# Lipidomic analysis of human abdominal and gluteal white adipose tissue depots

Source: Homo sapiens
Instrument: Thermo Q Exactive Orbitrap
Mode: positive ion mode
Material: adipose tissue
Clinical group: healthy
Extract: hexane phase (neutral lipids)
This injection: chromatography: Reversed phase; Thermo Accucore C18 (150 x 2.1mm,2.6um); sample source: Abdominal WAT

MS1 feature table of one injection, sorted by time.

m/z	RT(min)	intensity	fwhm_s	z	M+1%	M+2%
418.2445	27.27	1.3e6	596	-	-	-
369.1258	27.27	9.0e5	509	-	-	-
548.5053	27.27	8.6e5	440	1	37	-
879.7438	27.27	8.2e5	400	-	-	-
853.7276	27.27	6.3e5	403	1	59	-
909.7892	27.27	5.8e5	387	-	-	-
908.7779	27.27	5.2e5	395	-	-	-
570.4586	27.27	3.9e5	633	-	-	-
827.7114	27.27	3.5e5	331	1	56	-
452.3957	27.27	3.4e5	593	1	27	-
637.3067	27.27	2.4e5	448	-	-	-
877.7288	27.27	2.2e5	358	-	-	-
851.7142	27.27	2.1e5	395	-	-	-
825.6968	27.27	1.9e5	334	-	-	-
433.3324	27.27	1.9e5	501	-	-	-
256.2641	27.27	1.8e5	504	-	-	-
1179.1387	27.27	1.5e5	11	1	84	-
870.7586	27.27	1.2e5	206	-	-	-
388.2551	27.27	1.0e5	340	-	-	-
282.2798	27.27	9.3e4	128	-	-	-
490.3759	27.27	9.2e4	22	-	-	-
889.8076	27.27	8.7e4	46	-	-	-
446.2759	27.32	1.4e6	641	-	-	-
371.3165	27.32	1.2e6	517	-	-	-
992.9603	27.32	1.1e6	16	1	69	27
1032.9919	27.32	5.6e5	13	1	77	-
997.9162	27.32	3.7e5	16	1	73	-
698.2566	27.32	3.6e5	517	-	-	-
1127.1073	27.32	2.1e5	16	-	-	-
1037.9475	27.32	2.0e5	11	-	-	-
279.1806	27.32	1.1e5	153	-	-	-
1073.0235	27.36	8.7e5	13	1	83	35
331.0028	27.36	5.2e5	504	-	-	-
1077.9790	27.36	3.4e5	13	1	77	-
976.9664	27.36	1.5e5	11	-	-	-
1099.0375	27.36	1.4e5	22	1	77	-
479.2631	27.36	8.5e4	27	-	-	-
255.2324	27.41	2.1e5	562	-	-	-
388.3432	27.41	1.6e5	485	-	-	-
363.1725	27.41	9.7e4	91	-	-	-
286.9589	27.45	3.5e5	396	-	-	-
625.2385	27.45	2.5e5	520	-	-	-
265.2168	27.50	1.9e5	506	-	-	-
313.0978	27.50	1.8e5	400	-	-	-
288.9559	27.50	1.3e5	364	-	-	-
263.0821	27.50	1.2e5	270	-	-	-
390.3225	27.50	9.2e4	301	-	-	-
811.7593	27.50	8.5e4	22	-	-	-
340.2937	27.50	8.0e4	59	-	-	-
371.3273	27.50	7.7e4	22	-	-	-
1047.0079	27.54	1.0e6	14	1	78	29
1051.9632	27.54	3.7e5	14	1	74	-
411.1730	27.54	2.0e5	469	-	-	-
363.2536	27.54	1.7e5	464	-	-	-
267.2325	27.54	1.1e5	426	-	-	-
424.2038	27.54	7.9e4	19	-	-	-
280.1631	27.59	3.2e5	514	-	-	-
1006.9757	27.59	1.0e5	24	-	-	-
916.7970	27.63	1.1e5	118	-	-	-
740.6779	27.63	9.2e4	43	-	-	-
926.8181	27.63	8.4e4	22	-	-	-
264.8532	27.63	7.9e4	14	-	-	-
377.3272	27.68	1.2e5	396	-	-	-
475.3109	27.68	1.0e5	388	-	-	-
627.5409	27.68	7.4e4	22	-	-	-
452.2351	27.72	8.0e4	22	-	-	-
329.0057	27.77	1.6e6	501	-	-	-
251.0008	27.77	3.1e5	467	-	-	-
1061.0242	27.77	1.9e5	13	-	-	-
361.8567	27.77	7.7e4	22	-	-	-
1020.9914	27.81	2.1e5	24	1	65	-
585.5299	27.81	1.2e5	391	-	-	-
648.4640	27.81	1.1e5	226	-	-	-
614.5690	27.81	8.7e4	86	-	-	-
389.2695	27.81	8.4e4	46	-	-	-
640.4632	27.81	8.0e4	59	-	-	-
1101.0545	27.86	1.8e5	13	1	81	-
701.2560	27.86	8.2e4	40	-	-	-
327.0787	27.90	1.6e6	506	-	-	-
402.8253	27.90	1.9e5	372	-	-	-
427.8476	27.90	1.7e5	418	-	-	-
328.0121	27.90	1.7e5	464	-	-	-
370.1292	27.99	2.3e5	504	-	-	-
557.4461	27.99	1.1e5	241	-	-	-
866.7784	27.99	8.7e4	21	-	-	-
453.3989	27.99	8.5e4	11	-	-	-
1075.0386	28.04	3.1e5	13	1	77	-
315.2537	28.04	1.3e5	443	-	-	-
416.3549	28.04	9.8e4	187	-	-	-
258.1366	28.04	9.6e4	27	-	-	-
565.8202	28.04	7.7e4	29	-	-	-
475.4158	28.04	7.3e4	21	-	-	-
447.3478	28.08	3.7e5	514	-	-	-
654.3334	28.08	2.6e5	562	-	-	-
425.3658	28.08	1.2e5	445	-	-	-
655.5722	28.08	9.4e4	56	-	-	-
417.8186	28.08	7.5e4	29	-	-	-
314.1474	28.12	3.3e5	512	-	-	-
450.3591	28.12	9.6e4	51	-	-	-
740.6404	28.12	7.8e4	24	-	-	-
281.8434	28.12	7.7e4	35	-	-	-
698.5946	28.12	7.1e4	35	-	-	-
291.2536	28.17	2.6e5	580	-	-	-
422.3273	28.17	2.0e5	270	-	-	-
303.1586	28.17	8.1e4	43	-	-	-
266.8502	28.17	7.9e4	37	-	-	-
330.0091	28.21	1.8e5	480	-	-	-
432.3330	28.21	1.3e5	355	-	-	-
299.2223	28.21	1.0e5	222	-	-	-
446.3485	28.21	8.2e4	62	-	-	-
324.2177	28.21	7.6e4	19	-	-	-
372.3203	28.26	2.7e5	517	-	-	-
259.1910	28.26	1.7e5	480	-	-	-
376.2703	28.26	1.7e5	475	-	-	-
300.2176	28.26	9.6e4	67	-	-	-
251.0474	28.30	8.0e5	517	-	-	-
273.1855	28.30	2.8e5	514	-	-	-
272.2590	28.35	6.7e5	591	-	-	-
646.3814	28.35	4.0e5	593	-	-	-
356.2893	28.35	8.3e4	40	-	-	-
271.1897	28.39	7.9e4	16	-	-	-
341.0943	28.39	7.7e4	85	-	-	-
476.3304	28.39	6.9e4	16	-	-	-
252.2042	28.43	6.7e4	16	-	-	-
495.8352	28.48	1.5e5	405	-	-	-
275.2011	28.48	9.3e4	59	-	-	-
275.2588	28.53	1.9e5	498	-	-	-
429.8444	28.53	1.1e5	355	-	-	-
310.2390	28.53	7.9e4	35	-	-	-
261.2219	28.53	7.6e4	21	-	-	-
454.2938	28.53	7.0e4	29	-	-	-
626.2372	28.57	1.7e5	461	-	-	-
263.1649	28.57	9.1e4	96	-	-	-
337.2742	28.61	9.1e4	163	-	-	-
532.3860	28.61	8.5e4	24	-	-	-
256.8214	28.61	6.9e4	19	-	-	-
341.2329	28.70	8.2e4	144	-	-	-
698.5944	28.70	7.8e4	21	-	-	-
344.8665	28.75	2.0e5	432	-	-	-
507.8608	28.75	6.9e4	19	-	-	-
490.3757	28.79	7.6e4	24	-	-	-
272.2226	28.79	7.6e4	43	-	-	-
327.0088	28.84	1.6e6	504	-	-	-
452.3230	28.84	7.9e5	583	-	-	-
251.2010	28.84	3.6e5	562	-	-	-
342.8694	28.84	2.9e5	443	-	-	-
252.9978	28.84	2.3e5	496	-	-	-
470.8131	28.84	1.5e5	380	-	-	-
274.8819	28.84	1.3e5	353	-	-	-
328.3581	28.84	1.1e5	377	-	-	-
371.3273	28.84	8.3e4	115	-	-	-
400.8284	28.88	2.0e5	366	-	-	-
334.8376	28.88	9.5e4	137	-	-	-
656.5826	28.88	7.8e4	19	-	-	-
570.4381	28.88	7.8e4	67	-	-	-
401.2184	28.92	1.5e5	472	-	-	-
571.4619	28.92	1.3e5	426	-	-	-
712.6096	28.92	9.5e4	131	-	-	-
269.1751	28.92	9.3e4	178	-	-	-
257.1368	28.92	7.8e4	45	-	-	-
385.1787	28.92	7.3e4	27	-	-	-
267.1726	28.97	2.0e5	554	-	-	-
878.7384	28.97	1.5e5	434	-	-	-
740.6404	28.97	8.3e4	29	-	-	-
767.6605	28.97	8.0e4	43	-	-	-
640.4631	28.97	7.9e4	16	-	-	-
284.9619	29.01	3.6e5	374	-	-	-
647.3851	29.06	1.4e5	459	-	-	-
335.2214	29.06	9.8e4	333	-	-	-
614.5685	29.06	9.3e4	99	-	-	-
335.2571	29.06	7.8e4	35	-	-	-
531.4096	29.10	9.8e4	75	-	-	-
565.8199	29.10	8.9e4	176	-	-	-
604.5395	29.10	8.7e4	56	-	-	-
340.2936	29.10	8.3e4	37	-	-	-
846.4867	29.10	7.9e4	48	-	-	-
394.3536	29.19	3.8e5	641	-	-	-
424.3642	29.19	3.8e5	625	-	-	-
404.3016	29.19	1.2e5	383	-	-	-
333.3006	29.19	1.0e5	339	-	-	-
439.3833	29.24	1.5e5	506	-	-	-
627.5405	29.24	9.3e4	160	-	-	-
373.2957	29.24	7.9e4	40	-	-	-
289.2744	29.28	1.5e5	421	-	-	-
298.2464	29.28	1.1e5	340	-	-	-
353.2307	29.28	7.1e4	40	-	-	-
497.8321	29.32	9.9e4	235	-	-	-
518.3706	29.32	8.8e4	75	-	-	-
337.2356	29.41	1.2e5	323	-	-	-
497.4255	29.41	9.6e4	270	-	-	-
325.2380	29.41	7.5e4	43	-	-	-
328.0821	29.46	3.4e5	498	-	-	-
536.8038	29.46	1.6e5	366	-	-	-
898.7364	29.46	1.2e5	251	-	-	-
895.7174	29.46	1.0e5	149	-	-	-
448.3515	29.46	1.0e5	199	-	-	-
702.5381	29.46	9.8e4	363	-	-	-
453.3989	29.46	9.2e4	104	-	-	-
633.8074	29.46	8.3e4	35	-	-	-
335.2571	29.46	7.9e4	27	-	-	-
540.4483	29.50	2.5e5	575	-	-	-
513.4203	29.55	1.2e5	386	-	-	-
773.2762	29.55	9.1e4	104	-	-	-
276.8790	29.63	8.0e4	75	-	-	-
865.7698	29.72	1.0e5	314	-	-	-
916.7976	29.72	9.8e4	162	-	-	-
619.3534	29.72	9.6e4	336	-	-	-
862.7510	29.72	9.6e4	221	-	-	-
826.7775	29.72	8.7e4	37	-	-	-
726.6252	29.77	9.2e4	152	-	-	-
541.4517	29.77	8.0e4	27	-	-	-
329.1598	29.77	7.1e4	37	-	-	-
478.1794	29.81	9.8e4	323	-	-	-
406.9537	29.81	7.1e4	24	-	-	-
275.2011	29.90	8.7e4	64	-	-	-
332.8405	29.90	8.2e4	43	-	-	-
563.8229	29.95	1.4e5	405	-	-	-
363.3113	29.95	9.9e4	350	-	-	-
363.1725	29.95	8.8e4	32	-	-	-
799.6806	29.95	8.7e4	61	-	-	-
267.1961	29.99	6.9e5	554	-	-	-
437.3468	29.99	8.4e4	64	-	-	-
674.7759	30.03	1.2e5	277	-	-	-
371.1020	30.03	9.5e4	228	-	-	-
508.3862	30.03	9.3e4	128	-	-	-
739.6293	30.03	8.1e4	96	-	-	-
351.2533	30.08	9.2e4	155	-	-	-
300.2175	30.08	8.5e4	93	-	-	-
866.7788	30.12	1.0e5	186	-	-	-
753.6447	30.12	9.2e4	280	-	-	-
356.2891	30.12	8.2e4	24	-	-	-
464.3593	30.12	7.9e4	56	-	-	-
392.9377	30.12	7.8e4	19	-	-	-
412.8542	30.17	3.9e5	407	-	-	-
760.2223	30.17	1.5e5	485	-	-	-
604.7914	30.17	1.4e5	331	-	-	-
606.7883	30.17	1.3e5	325	-	-	-
253.1805	30.17	1.3e5	429	-	-	-
631.8104	30.17	1.2e5	320	-	-	-
468.8162	30.21	1.7e5	377	-	-	-
542.9290	30.21	7.5e4	24	-	-	-
385.1550	30.26	1.7e5	388	-	-	-
272.2227	30.26	9.0e4	19	-	-	-
638.3103	30.26	8.9e4	45	-	-	-
362.2266	30.30	7.1e4	27	-	-	-
592.5425	30.34	1.1e5	377	-	-	-
550.2190	30.34	1.0e5	157	-	-	-
453.3989	30.34	8.9e4	35	-	-	-
846.4865	30.34	7.1e4	24	-	-	-
260.9495	30.43	8.6e4	160	-	-	-
541.4517	30.43	8.1e4	21	-	-	-
276.8791	30.43	7.7e4	32	-	-	-
341.2689	30.48	7.1e4	32	-	-	-
420.9690	30.52	7.1e4	11	-	-	-
575.8485	30.57	1.0e5	141	-	-	-
742.7633	30.57	9.6e4	210	-	-	-
895.7189	30.57	9.4e4	48	-	-	-
335.2569	30.57	8.5e4	11	-	-	-
532.3860	30.57	7.9e4	59	-	-	-
672.7787	30.61	1.4e5	282	-	-	-
448.3513	30.61	9.1e4	53	-	-	-
835.7691	30.61	8.7e4	35	-	-	-
341.0944	30.61	8.2e4	43	-	-	-
740.6405	30.61	8.2e4	32	-	-	-
352.9844	30.61	7.5e4	29	-	-	-
365.1063	30.61	7.4e4	32	-	-	-
553.4611	30.66	1.3e5	353	-	-	-
252.0507	30.66	1.2e5	405	-	-	-
767.7857	30.66	8.6e4	40	-	-	-
437.3467	30.66	8.3e4	53	-	-	-
486.3797	30.66	7.5e4	29	-	-	-
286.9077	30.70	8.3e4	29	-	-	-
699.7976	30.74	1.1e5	237	-	-	-
726.6249	30.74	9.7e4	104	-	-	-
648.4639	30.74	9.2e4	61	-	-	-
416.3549	30.74	9.0e4	88	-	-	-
808.7479	30.74	8.4e4	67	-	-	-
659.2888	30.79	1.9e5	385	-	-	-
285.2987	30.79	9.2e4	96	-	-	-
282.2799	30.79	8.5e4	13	-	-	-
493.3514	30.83	1.7e5	456	-	-	-
455.3146	30.83	1.6e5	413	-	-	-
313.3664	30.83	1.4e5	488	-	-	-
251.1638	30.83	9.9e4	342	-	-	-
337.2741	30.83	9.3e4	88	-	-	-
371.3275	30.83	7.2e4	24	-	-	-
675.4160	30.88	6.5e4	16	-	-	-
371.1019	30.92	9.0e4	64	-	-	-
429.2621	30.97	2.1e5	443	-	-	-
615.4870	30.97	9.2e4	267	-	-	-
478.9282	30.97	7.3e4	42	-	-	-
293.1736	31.01	1.1e5	347	-	-	-
518.3706	31.01	8.4e4	37	-	-	-
855.8305	31.01	7.9e4	48	-	-	-
261.0774	31.05	1.9e5	366	-	-	-
644.4953	31.05	1.3e5	424	-	-	-
446.3484	31.05	8.3e4	48	-	-	-
698.5944	31.05	8.2e4	21	-	-	-
325.2378	31.05	7.8e4	56	-	-	-
627.5406	31.05	7.6e4	40	-	-	-
888.7664	31.10	1.7e5	242	-	-	-
740.7662	31.10	1.2e5	245	-	-	-
655.5720	31.10	9.0e4	19	-	-	-
299.2223	31.10	8.5e4	64	-	-	-
696.5789	31.10	7.7e4	64	-	-	-
268.1995	31.14	1.3e5	440	-	-	-
410.8573	31.19	6.0e5	410	-	-	-
712.6101	31.19	1.0e5	37	-	-	-
352.9848	31.19	8.6e4	19	-	-	-
846.4862	31.19	7.4e4	29	-	-	-
538.8009	31.23	1.6e5	361	-	-	-
836.7365	31.23	9.7e4	29	-	-	-
426.2190	31.23	7.5e4	64	-	-	-
271.1158	31.23	7.5e4	42	-	-	-
665.4624	31.27	7.6e4	16	-	-	-
441.2987	31.32	7.0e5	429	1	33	-
863.7922	31.32	7.8e4	27	-	-	-
281.1743	31.36	1.6e5	472	-	-	-
420.3333	31.36	9.5e4	96	-	-	-
518.8846	31.36	8.0e4	64	-	-	-
300.2176	31.41	9.1e4	98	-	-	-
497.4255	31.41	8.8e4	64	-	-	-
282.2798	31.45	7.2e4	32	-	-	-
325.2009	31.50	9.3e4	325	-	-	-
275.2012	31.50	8.8e4	61	-	-	-
895.7202	31.50	8.3e4	29	-	-	-
546.8326	31.54	4.4e5	301	-	-	-
569.4347	31.54	2.0e5	285	-	-	-
739.6294	31.54	7.8e4	61	-	-	-
522.3861	31.58	1.0e5	277	-	-	-
557.4462	31.58	9.1e4	88	-	-	-
469.3941	31.63	1.2e5	366	-	-	-
341.2329	31.63	8.9e4	27	-	-	-
453.3990	31.63	8.1e4	80	-	-	-
279.1806	31.67	1.0e5	170	-	-	-
263.1647	31.67	8.5e4	98	-	-	-
518.3705	31.67	8.3e4	58	-	-	-
497.8321	31.67	7.9e4	24	-	-	-
335.2570	31.67	7.9e4	69	-	-	-
610.9169	31.67	7.6e4	27	-	-	-
267.1209	31.67	6.6e4	13	-	-	-
548.8296	31.72	2.9e5	287	-	-	-
369.8886	31.72	2.3e5	496	-	-	-
450.8967	31.72	1.2e5	205	-	-	-
310.2383	31.72	8.4e4	29	-	-	-
371.3275	31.72	8.3e4	37	-	-	-
352.9846	31.72	7.6e4	16	-	-	-
623.3052	31.72	7.2e4	48	-	-	-
354.8951	31.85	4.0e5	301	-	-	-
464.3595	31.85	8.0e4	21	-	-	-
356.2893	31.85	7.2e4	32	-	-	-
570.4379	31.89	1.0e5	181	-	-	-
750.7950	31.94	2.5e5	245	-	-	-
834.7564	31.94	7.6e4	21	-	-	-
752.7922	31.98	1.6e5	229	-	-	-
552.1983	31.98	1.2e5	410	-	-	-
381.2257	31.98	1.1e5	304	-	-	-
459.3034	31.98	1.0e5	34	-	-	-
341.0944	31.98	8.0e4	11	-	-	-
604.5392	31.98	7.9e4	16	-	-	-
284.9108	32.03	2.2e5	469	-	-	-
684.8046	32.03	2.2e5	258	-	-	-
284.9940	32.03	1.5e5	344	-	-	-
454.2939	32.03	1.1e5	221	-	-	-
672.5265	32.03	9.1e4	24	-	-	-
478.9283	32.03	8.2e4	24	-	-	-
352.8982	32.07	1.2e6	330	-	-	-
753.6445	32.07	1.0e5	29	-	-	-
773.2758	32.07	8.3e4	125	-	-	-
469.3303	32.12	2.5e5	418	1	39	-
311.2577	32.12	1.4e5	464	-	-	-
767.7855	32.12	9.0e4	50	-	-	-
818.7825	32.16	1.9e5	237	-	-	-
686.4405	32.16	1.3e5	361	-	-	-
954.7574	32.16	1.2e5	127	-	-	-
421.8894	32.16	1.1e5	210	-	-	-
899.7925	32.16	8.4e4	50	-	-	-
565.8196	32.16	7.9e4	24	-	-	-
541.4517	32.16	7.8e4	21	-	-	-
352.9846	32.16	7.7e4	19	-	-	-
312.3631	32.20	5.8e5	706	-	-	-
512.4170	32.20	4.0e5	575	-	-	-
480.8419	32.20	3.1e5	380	-	-	-
616.8171	32.20	2.7e5	253	-	-	-
758.2232	32.20	2.4e5	565	-	-	-
420.9690	32.20	9.6e4	106	-	-	-
464.9126	32.20	9.4e4	197	-	-	-
371.1019	32.20	8.4e4	21	-	-	-
261.2218	32.20	8.4e4	37	-	-	-
299.2222	32.20	8.1e4	32	-	-	-
337.2740	32.20	8.0e4	29	-	-	-
351.2531	32.20	7.9e4	48	-	-	-
336.2386	32.20	7.8e4	27	-	-	-
340.2936	32.20	7.5e4	53	-	-	-
556.9445	32.25	1.1e5	101	-	-	-
478.8450	32.29	4.8e5	336	-	-	-
394.3026	32.29	2.3e5	451	-	-	-
820.7802	32.29	1.3e5	207	-	-	-
489.8771	32.29	1.0e5	197	-	-	-
497.8320	32.29	8.9e4	32	-	-	-
